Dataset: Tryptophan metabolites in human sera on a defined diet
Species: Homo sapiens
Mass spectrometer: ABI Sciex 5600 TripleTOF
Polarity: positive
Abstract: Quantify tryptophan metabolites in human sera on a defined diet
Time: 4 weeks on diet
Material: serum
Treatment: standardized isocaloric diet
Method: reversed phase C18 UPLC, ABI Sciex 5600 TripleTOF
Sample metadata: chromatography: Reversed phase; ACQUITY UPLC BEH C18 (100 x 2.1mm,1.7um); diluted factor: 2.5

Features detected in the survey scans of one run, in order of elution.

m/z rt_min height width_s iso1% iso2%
149.148 9.55 1.4e2 16 - -
233.139 9.55 1.3e2 23 - -
177.073 9.55 1.3e2 32 - -
172.150 9.55 1.2e2 78 - -
85.947 9.55 1.2e2 57 - -
113.044 9.55 1.1e2 53 - -
116.984 9.55 1.1e2 16 - -
200.112 9.55 1.1e2 18 - -
172.116 9.55 9.9e1 14 - -
178.141 9.55 9.4e1 14 - -
177.145 9.55 9.3e1 16 - -
140.002 9.55 8.9e1 32 - -
102.100 9.55 8.8e1 55 - -
303.918 9.55 8.7e1 18 - -
91.512 9.55 8.6e1 16 - -
144.116 9.55 8.4e1 16 - -
107.959 9.55 8.3e1 39 - -
145.944 9.58 6.1e2 94 - -
369.236 9.58 4.4e2 9 - -
197.139 9.58 3.1e2 23 - -
141.105 9.58 1.1e2 83 - -
268.133 9.58 8.9e1 46 - -
207.160 9.66 7.0e2 7 - -
155.122 9.66 6.6e2 12 - -
413.230 9.66 5.8e2 14 - -
373.231 9.66 5.4e2 18 - -
139.088 9.66 4.7e2 9 - -
136.074 9.66 4.2e2 57 - -
95.093 9.66 2.1e2 16 - -
91.061 9.66 1.8e2 37 - -
257.164 9.66 1.6e2 21 - -
84.051 9.66 1.3e2 99 - -
128.962 9.70 4.4e2 9 - -
279.126 9.70 3.9e2 21 - -
315.171 9.70 3.9e2 7 - -
118.096 9.70 3.8e2 99 - -
251.154 9.70 3.5e2 11 - -
413.320 9.70 3.2e2 16 - -
84.966 9.70 3.2e2 94 - -
274.122 9.70 3.1e2 9 - -
140.105 9.70 3.1e2 28 - -
111.054 9.70 3.0e2 23 - -
195.118 9.70 3.0e2 14 - -
302.176 9.70 2.7e2 28 - -
103.964 9.70 2.6e2 14 - -
127.051 9.70 2.5e2 28 - -
123.110 9.70 2.3e2 18 - -
171.096 9.70 2.3e2 16 - -
371.146 9.70 2.0e2 71 - -
279.152 9.70 2.0e2 16 - -
351.345 9.70 2.0e2 23 - -
161.028 9.70 1.7e2 55 - -
181.141 9.70 1.6e2 46 - -
128.081 9.70 1.4e2 41 - -
115.949 9.70 1.3e2 37 - -
101.948 9.70 1.3e2 37 - -
98.992 9.70 1.2e2 80 - -
85.001 9.70 1.2e2 69 - -
167.089 9.70 1.1e2 37 - -
390.269 9.70 1.0e2 11 - -
138.069 9.70 1.0e2 18 - -
158.018 9.70 1.0e2 67 - -
154.983 9.70 9.9e1 23 - -
351.299 9.74 4.8e2 21 - -
263.155 9.74 3.9e2 30 - -
201.113 9.74 3.1e2 9 - -
265.171 9.74 2.9e2 23 - -
237.175 9.74 1.1e2 18 - -
353.233 9.74 1.1e2 18 - -
144.079 9.74 8.7e1 32 - -
292.259 9.74 6.6e1 18 - -
269.168 9.78 5.2e2 11 - -
126.972 9.78 3.7e2 23 - -
340.288 9.78 2.9e2 9 - -
223.157 9.78 2.6e2 25 - -
399.251 9.78 2.0e2 28 - -
327.119 9.78 1.4e2 62 - -
393.343 9.78 1.3e2 28 - -
254.170 9.78 1.1e2 11 - -
224.157 9.78 7.9e1 25 - -
191.126 9.81 3.1e2 14 - -
213.132 9.81 2.5e2 18 - -
339.218 9.81 1.7e2 18 - -
165.107 9.81 1.3e2 30 - -
381.324 9.81 1.0e2 30 - -
91.512 9.81 7.4e1 9 - -
204.157 9.85 1.8e2 16 - -
301.110 9.85 1.5e2 41 - -
309.264 9.85 1.3e2 18 - -
235.123 9.85 1.3e2 74 - -
139.125 9.89 6.7e2 11 - -
239.191 9.89 2.9e2 18 - -
389.299 9.89 2.4e2 23 - -
121.112 9.89 2.4e2 16 - -
167.124 9.89 1.6e2 21 - -
299.220 9.89 1.5e2 18 - -
225.984 9.89 7.0e1 44 - -
101.068 9.89 6.1e1 18 - -
218.135 9.89 5.8e1 23 - -
100.941 9.89 5.3e1 23 - -
